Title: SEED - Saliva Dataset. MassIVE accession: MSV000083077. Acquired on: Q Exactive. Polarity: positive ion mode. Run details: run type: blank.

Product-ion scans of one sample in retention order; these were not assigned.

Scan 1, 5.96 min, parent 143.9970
121.9663: 100, 84.9599: 85, 122.0194: 76, 79.0181: 24, 62.9295: 20, 102.9705: 14, 88.0233: 12, 120.9651: 12, 103.9555: 11, 120.0237: 10, 116.9722: 9, 97.0077: 7, 56.9653: 4, 70.0130: 4

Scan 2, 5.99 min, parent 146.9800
123.9645: 100, 124.0150: 23, 64.9277: 17, 105.9538: 10, 146.9807: 4, 122.0194: 4

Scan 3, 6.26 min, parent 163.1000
113.9638: 100, 131.9744: 42, 163.0979: 40, 72.9375: 30, 90.9477: 12, 100.0247: 9, 140.0296: 5

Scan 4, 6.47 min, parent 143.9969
121.9663: 100, 84.9599: 64, 122.0193: 39, 79.0182: 32, 88.0234: 15, 62.9295: 15, 103.9557: 11, 120.9650: 11, 102.9704: 10, 116.9717: 9, 97.0078: 4, 120.0235: 4, 56.9653: 4, 70.0130: 4

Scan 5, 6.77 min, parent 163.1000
113.9638: 100, 163.0979: 41, 131.9744: 38, 72.9375: 27, 105.0337: 18, 90.9478: 16, 100.0244: 5

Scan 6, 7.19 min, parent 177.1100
153.9369: 100, 119.0489: 76, 136.0872: 53, 135.9263: 23, 135.0669: 18, 88.0217: 16, 84.0951: 15, 78.0978: 14, 154.9738: 13, 69.9738: 12

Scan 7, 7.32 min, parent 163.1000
113.9638: 100, 131.9744: 40, 163.0979: 40, 72.9375: 30, 90.9478: 13, 100.0243: 6, 112.9667: 5, 154.9902: 4, 71.9297: 4, 123.0791: 3

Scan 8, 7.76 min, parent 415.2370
313.2048: 100, 331.2158: 52, 295.1933: 15, 314.2074: 9, 369.2316: 7, 415.2375: 7, 313.1686: 4, 119.0859: 4

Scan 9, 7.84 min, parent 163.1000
113.9638: 100, 163.0979: 51, 131.9744: 42, 72.9375: 30, 90.9478: 14, 112.9669: 5, 71.9297: 5, 122.0712: 4, 133.9534: 4, 154.9900: 3, 123.0792: 3, 105.0333: 3

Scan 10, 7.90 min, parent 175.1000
151.9391: 100, 175.0983: 81, 133.9293: 36, 92.9004: 19, 134.0716: 17, 116.9724: 9, 158.0717: 9, 169.9503: 9, 148.0871: 8, 133.0761: 5, 88.0219: 5, 118.0651: 5, 130.0331: 5, 135.0914: 4, 86.9955: 4

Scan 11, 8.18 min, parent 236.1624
236.1617: 100, 90.9767: 11, 212.9641: 6, 89.0767: 6, 112.9432: 6, 97.0190: 5, 58.9196: 5

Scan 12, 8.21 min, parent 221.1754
156.9697: 100, 138.9591: 32, 81.0187: 13, 94.0266: 10, 72.9377: 7, 90.9771: 7, 87.9298: 6, 133.9539: 5

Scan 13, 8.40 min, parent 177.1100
153.9372: 100, 136.0870: 75, 135.9266: 38, 119.0494: 28, 150.1029: 25, 135.0921: 24, 135.0668: 23, 137.0948: 21, 172.8840: 19, 160.0871: 19, 171.9462: 15, 135.0560: 15, 66.9333: 15

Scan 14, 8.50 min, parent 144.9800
121.9663: 100, 62.9295: 19, 103.9557: 11, 144.9824: 6

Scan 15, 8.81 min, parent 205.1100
113.9638: 100, 131.9743: 46, 154.9905: 11, 72.9375: 7, 205.1095: 6, 163.0981: 4, 90.9480: 3

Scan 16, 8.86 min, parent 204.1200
113.9638: 100, 131.9744: 41, 154.9903: 11, 72.9375: 7, 122.0716: 4, 162.1027: 4, 112.9666: 3, 163.0983: 3

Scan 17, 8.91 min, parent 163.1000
113.9638: 100, 163.0979: 69, 131.9744: 39, 72.9375: 31, 90.9478: 12, 122.0713: 5, 154.9905: 5, 71.9296: 3, 133.9531: 3

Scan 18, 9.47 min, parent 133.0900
89.0598: 100, 64.9277: 88, 89.0019: 65, 98.0074: 64, 92.9003: 27, 123.9646: 26

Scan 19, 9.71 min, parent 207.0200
115.9642: 100, 133.9748: 30, 184.0017: 10, 156.9906: 5, 116.9725: 5, 165.9908: 5, 165.1133: 3

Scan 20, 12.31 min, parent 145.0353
122.0194: 100, 121.9663: 37, 84.9599: 10, 97.0077: 6, 62.9296: 6, 103.9556: 3, 118.9675: 3
